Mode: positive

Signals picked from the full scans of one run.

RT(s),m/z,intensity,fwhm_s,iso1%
963,484.490,1.7e1,5,-
963,699.654,1.5e1,3,-
963,250.183,1.4e1,3,-
963,927.248,1.2e1,4,-
963,653.713,9.9e0,4,-
963,607.599,3.7e1,9,-
963,672.642,3.1e1,5,-
963,407.339,2.3e1,15,-
963,679.704,1.7e1,6,-
964,589.557,3.1e1,8,-
964,692.702,2.7e1,4,-
964,182.200,2.5e1,7,-
964,506.485,1.7e1,8,-
964,696.688,1.4e1,4,-
964,665.453,1.0e1,4,-
965,184.991,4.9e1,14,-
965,565.563,4.6e1,13,-
965,664.675,4.0e1,12,-
965,658.645,3.2e1,4,-
965,514.533,2.2e1,4,-
965,380.339,2.0e1,3,-
965,245.895,2.0e1,4,-
965,527.537,1.2e1,4,-
965,632.624,4.5e1,2,-
965,588.559,4.0e1,7,-
965,141.001,2.9e1,5,-
965,611.637,2.2e1,6,-
965,689.681,1.6e1,4,-
965,170.103,1.3e1,13,-
965,149.027,1.1e1,6,-
966,624.651,4.4e1,16,-
966,565.550,3.3e1,4,-
966,654.679,2.8e1,4,-
966,597.621,2.4e1,12,-
966,555.568,2.0e1,5,-
966,811.509,1.9e1,3,-
966,657.619,1.8e1,5,-
966,136.026,1.8e1,19,-
966,702.693,3.1e1,2,-
966,384.354,1.4e1,3,-
966,138.985,1.4e1,4,-
967,644.624,4.2e1,4,-
967,548.521,4.2e1,4,-
967,520.487,3.3e1,8,-
967,621.617,3.2e1,6,-
967,508.485,3.2e1,8,-
967,600.557,3.0e1,5,-
967,631.596,2.8e1,7,-
967,141.963,2.5e1,14,-
967,385.304,2.2e1,5,-
967,487.376,1.9e1,4,-
967,526.433,1.3e1,4,-
967,358.270,8.3e0,5,-
967,630.599,4.4e1,6,60
967,678.686,3.9e1,4,-
967,675.670,3.1e1,3,-
967,103.962,2.1e1,7,-
967,557.471,1.4e1,7,-
967,335.288,1.0e1,5,-
968,650.658,4.3e1,8,-
968,690.701,3.2e1,3,-
968,663.665,2.7e1,6,-
968,401.293,2.5e1,4,-
968,112.091,2.1e1,11,-
968,839.491,1.9e1,2,-
968,621.628,4.7e1,11,-
968,577.553,3.1e1,8,-
968,672.643,3.1e1,5,-
968,498.503,2.5e1,8,-
968,612.551,2.2e1,2,-
968,927.262,1.8e1,8,-
968,149.027,1.7e1,10,-
968,654.708,1.3e1,4,-
968,933.646,1.1e1,4,-
968,261.137,1.1e1,4,-
969,591.578,4.4e1,6,-
969,186.982,2.4e1,7,-
969,720.753,1.7e1,3,-
969,780.574,1.5e1,3,-
969,660.642,4.8e1,3,-
969,605.592,4.1e1,12,-
969,182.193,3.3e1,4,-
969,688.673,2.8e1,5,-
969,223.994,2.5e1,8,-
969,684.654,2.0e1,4,-
970,536.524,4.5e1,6,-
970,140.997,3.1e1,7,-
970,656.620,2.8e1,4,-
970,141.991,2.6e1,8,-
970,670.629,2.4e1,3,-
970,937.604,2.0e1,6,-
970,528.432,1.6e1,3,-
970,691.706,1.6e1,8,-
970,719.728,1.5e1,6,-
970,525.521,2.5e1,4,-
970,839.505,2.0e1,9,-
970,702.557,1.6e1,3,-
970,514.537,1.5e1,7,-
970,669.616,1.3e1,6,-
970,764.548,1.2e1,7,-
970,383.293,8.1e0,3,-
971,648.646,4.8e1,9,-
971,587.536,2.9e1,5,-
971,102.131,2.2e1,5,-
971,527.537,1.8e1,6,-
971,484.484,1.7e1,5,-
971,586.534,2.7e1,4,-
971,561.521,2.6e1,16,-
971,243.893,2.5e1,4,-
971,712.687,1.5e1,4,-
971,142.994,1.4e1,3,-
971,543.574,1.4e1,6,-
971,100.013,1.2e1,18,-
972,630.607,3.7e1,5,-
972,581.597,3.4e1,7,-
972,656.608,2.6e1,2,-
972,532.489,2.6e1,10,-
972,706.743,1.8e1,5,-
972,529.420,1.6e1,6,-
972,607.612,4.4e1,4,-
972,660.653,3.8e1,13,-
972,559.499,2.2e1,4,-
972,544.482,1.7e1,3,-
972,105.959,1.3e1,12,-
973,609.617,4.1e1,4,-
973,666.667,3.1e1,6,-
973,539.539,2.9e1,9,-
973,523.500,2.1e1,4,-
973,468.452,1.4e1,4,-
973,110.021,1.3e1,4,-
973,519.477,1.1e1,6,-
973,567.574,4.3e1,24,-
973,676.682,4.0e1,14,-
973,607.603,3.8e1,9,-
973,534.510,3.3e1,9,-
973,413.273,3.1e1,3,-
973,665.681,2.6e1,5,-
973,507.474,1.5e1,4,-
974,648.655,4.4e1,7,-
974,616.587,4.1e1,8,-
974,595.604,3.7e1,21,-
974,574.539,3.6e1,14,-
974,621.628,3.1e1,4,-
974,663.656,2.8e1,5,-
974,677.664,2.2e1,4,-
974,415.310,1.5e1,12,-
974,483.472,1.4e1,4,-
974,410.364,1.2e1,5,-
974,628.593,3.3e1,5,-
974,744.746,1.2e1,3,-
975,536.525,4.5e1,22,-
975,548.523,4.0e1,6,-
975,586.521,3.9e1,5,-
975,589.545,3.3e1,6,-
975,631.596,3.3e1,4,-
975,651.664,3.1e1,10,-
975,690.698,2.9e1,3,-
975,496.485,2.7e1,4,-
975,672.648,2.5e1,3,-
975,670.624,2.3e1,5,-
975,599.535,2.1e1,4,-
975,629.577,2.1e1,4,-
975,556.464,1.9e1,3,-
975,938.603,1.6e1,5,-
975,171.155,1.2e1,5,-
975,551.537,3.3e1,15,-
975,647.625,3.0e1,10,-
975,649.638,2.5e1,4,-
975,217.113,2.0e1,4,-
975,715.205,1.4e1,3,-
975,453.803,1.0e1,6,-
976,591.571,3.9e1,6,-
976,634.162,3.4e1,3,-
976,401.299,2.7e1,5,-
976,570.600,2.6e1,14,-
976,642.217,2.5e1,3,-
976,520.495,2.4e1,5,-
976,526.433,1.5e1,5,-
976,445.333,2.5e1,3,-
976,399.318,2.3e1,3,-
976,630.200,1.7e1,3,-
976,531.385,1.6e1,4,-
977,540.557,4.0e1,30,41
977,674.662,3.6e1,8,-
977,601.546,2.8e1,5,-
977,693.706,2.5e1,7,-
977,510.498,2.5e1,6,-
977,569.587,2.2e1,9,-
977,528.556,1.5e1,4,-
977,170.099,1.1e1,5,-
977,750.537,1.0e1,4,-
977,603.574,3.2e1,10,-
977,565.558,2.8e1,7,-
977,635.647,2.6e1,4,-
977,487.375,2.4e1,9,-
977,657.619,2.2e1,7,-
978,576.562,4.6e1,3,-
978,406.336,4.5e1,6,-
978,526.538,3.8e1,21,-
978,553.562,3.1e1,8,-
978,678.698,3.1e1,7,-
978,704.710,2.4e1,5,-
978,498.509,2.2e1,11,-
978,243.890,2.1e1,4,-
978,480.444,1.7e1,4,-
978,691.715,1.4e1,4,-
978,624.647,4.2e1,5,-
978,686.667,3.0e1,8,-
978,609.612,3.0e1,4,-
978,539.545,2.6e1,6,-
978,533.481,1.9e1,7,-
979,664.684,3.9e1,3,-
979,617.578,3.7e1,6,-
979,595.607,3.1e1,3,-
979,587.525,2.3e1,6,-
979,584.626,1.7e1,3,-
979,384.348,1.5e1,4,-
979,105.959,1.2e1,4,-
979,145.958,1.0e1,5,-
979,621.618,4.2e1,10,-
979,548.532,3.5e1,3,-
979,607.298,2.9e1,4,-
979,445.324,2.6e1,5,-
979,186.985,2.1e1,11,-
979,112.090,1.5e1,5,-
979,575.423,1.3e1,5,-
979,503.432,1.3e1,4,-
979,124.094,1.2e1,6,-
980,610.620,4.7e1,3,-
980,629.567,3.3e1,7,-
980,575.534,2.8e1,7,-
980,655.591,2.4e1,4,-
980,429.324,2.0e1,7,-
980,533.379,1.4e1,10,-
980,524.523,4.2e1,20,-
980,399.323,2.8e1,3,-
980,589.536,2.5e1,3,-
980,401.287,2.3e1,5,-
980,751.523,1.9e1,5,-
980,718.727,1.7e1,7,-
981,616.586,4.2e1,6,-
981,586.530,2.9e1,3,-
981,600.553,2.7e1,4,-
981,547.507,2.5e1,7,-
981,556.586,2.2e1,4,-
981,555.580,2.1e1,6,-
981,643.597,1.9e1,4,-
981,250.184,1.9e1,6,-
981,577.550,3.5e1,9,-
981,563.543,3.0e1,8,-
981,443.339,2.4e1,7,-
981,684.664,1.9e1,5,-
981,559.506,1.9e1,4,-
981,112.519,1.7e1,7,-
981,380.343,1.3e1,8,-
981,149.935,1.1e1,8,-
981,170.097,9.1e0,4,-
982,588.563,3.9e1,4,-
982,141.001,2.7e1,10,-
982,485.380,2.6e1,5,-
982,570.607,2.4e1,6,-
982,371.277,2.3e1,5,-
982,597.637,2.2e1,5,-
982,780.549,2.0e1,6,-
982,732.751,1.5e1,6,-
982,494.478,1.3e1,4,-
982,646.626,4.6e1,6,-
982,567.569,3.5e1,13,-
982,658.623,3.1e1,5,-
982,668.650,2.8e1,4,-
982,570.480,2.0e1,5,-
982,384.359,2.0e1,4,-
982,223.992,1.5e1,6,-
982,530.464,1.4e1,4,-
982,112.087,8.1e0,4,-
983,650.664,4.8e1,28,-
983,548.522,3.7e1,13,-
983,508.492,3.2e1,20,-
983,656.616,2.9e1,10,-
983,647.643,2.7e1,4,-
983,546.515,2.4e1,6,-
983,407.347,1.9e1,6,-
983,663.453,1.9e1,4,-
983,611.621,1.8e1,4,-
983,527.556,1.4e1,5,-
983,512.417,1.3e1,7,-
983,630.604,4.7e1,5,-
983,596.618,4.3e1,9,-
983,615.567,3.2e1,3,-
983,674.652,3.1e1,6,-
983,600.564,2.9e1,3,-
983,617.591,2.8e1,4,-
983,666.699,2.8e1,5,-
983,284.920,1.2e1,4,-
984,572.514,2.6e1,5,-
984,506.485,1.8e1,5,-
984,610.624,4.2e1,6,-
984,609.612,3.2e1,7,-
984,424.382,1.2e1,5,-
985,658.635,3.7e1,6,-
985,385.307,3.4e1,4,-
985,678.674,3.3e1,7,-
985,401.295,2.8e1,5,-
985,313.239,2.5e1,6,-
985,583.609,2.5e1,5,-
985,542.563,2.0e1,8,-
985,124.090,2.0e1,4,-
985,514.535,1.5e1,4,-
985,142.993,1.3e1,6,-
985,590.566,4.8e1,8,-
985,607.594,3.5e1,6,-
985,704.729,1.8e1,3,-
985,371.292,1.5e1,7,-
985,528.556,1.4e1,3,-
986,591.559,3.4e1,6,-
986,628.580,3.4e1,6,-
986,526.542,3.3e1,7,-
986,560.512,3.2e1,3,-
986,663.478,2.1e1,3,-
986,636.645,4.7e1,4,-
986,664.684,4.3e1,12,-
986,588.554,3.3e1,5,-
986,546.504,2.8e1,12,-
986,561.517,2.7e1,7,-
986,616.160,1.6e1,3,-
986,575.400,1.4e1,3,-
986,492.458,1.4e1,7,-
987,406.345,3.6e1,4,-
987,617.596,3.4e1,3,-
987,480.442,2.1e1,5,-
987,523.506,2.0e1,9,-
987,547.493,1.8e1,4,-
987,521.486,1.6e1,4,-
987,839.511,1.5e1,4,-
987,715.209,1.2e1,6,-
987,584.622,2.5e1,4,-
987,441.353,2.3e1,6,-
987,575.551,2.2e1,5,-
987,182.966,2.1e1,2,-
987,688.688,1.8e1,6,-
988,564.555,4.9e1,5,-
988,644.617,3.2e1,9,-
988,512.528,2.9e1,5,41
988,649.651,2.8e1,15,-
988,631.135,2.5e1,5,-
988,665.688,1.9e1,7,-
988,457.354,1.6e1,8,-
988,384.351,1.3e1,3,-
988,529.450,1.1e1,5,-
988,646.638,4.4e1,3,-
988,182.194,3.8e1,10,-
988,561.510,2.9e1,4,-
988,560.530,2.8e1,3,-
988,136.026,2.2e1,21,-
988,661.649,2.0e1,5,-
988,494.473,1.8e1,4,-
988,514.543,1.3e1,3,-
989,614.552,3.5e1,2,-
989,587.534,3.1e1,10,-
989,666.685,3.0e1,5,-
989,535.504,2.7e1,4,-
989,586.532,2.4e1,4,-
989,112.093,2.2e1,4,-
989,528.433,1.8e1,11,-
989,145.961,1.2e1,6,-
989,576.560,4.3e1,11,-
989,674.672,3.2e1,6,-
989,413.280,3.0e1,6,-
989,583.601,2.3e1,5,-
989,243.890,1.7e1,8,-
989,598.632,1.6e1,4,-
989,516.448,1.5e1,4,-
989,813.523,1.5e1,5,-
989,468.466,1.3e1,5,-
990,622.625,4.8e1,6,-
990,636.654,4.3e1,4,-
990,663.650,2.9e1,6,-
990,704.698,2.5e1,3,-
990,547.509,2.3e1,7,-
990,743.633,1.2e1,6,-
990,685.427,1.1e1,4,-
990,171.149,1.0e1,5,-
990,632.607,4.5e1,5,-
990,570.599,2.2e1,3,-
990,438.389,1.4e1,10,-
991,607.604,3.6e1,7,-
991,526.533,3.3e1,4,-
991,313.243,3.3e1,12,-
991,643.592,2.5e1,7,-
991,708.711,2.3e1,7,-
991,537.516,2.2e1,5,-
991,714.686,1.9e1,5,-
991,523.501,1.9e1,5,-
991,112.090,1.9e1,9,-
991,671.634,1.8e1,5,-
991,742.743,1.3e1,7,-
991,615.163,4.5e1,6,-
991,554.563,4.1e1,8,-
991,652.682,3.9e1,12,-
991,616.152,2.8e1,6,-
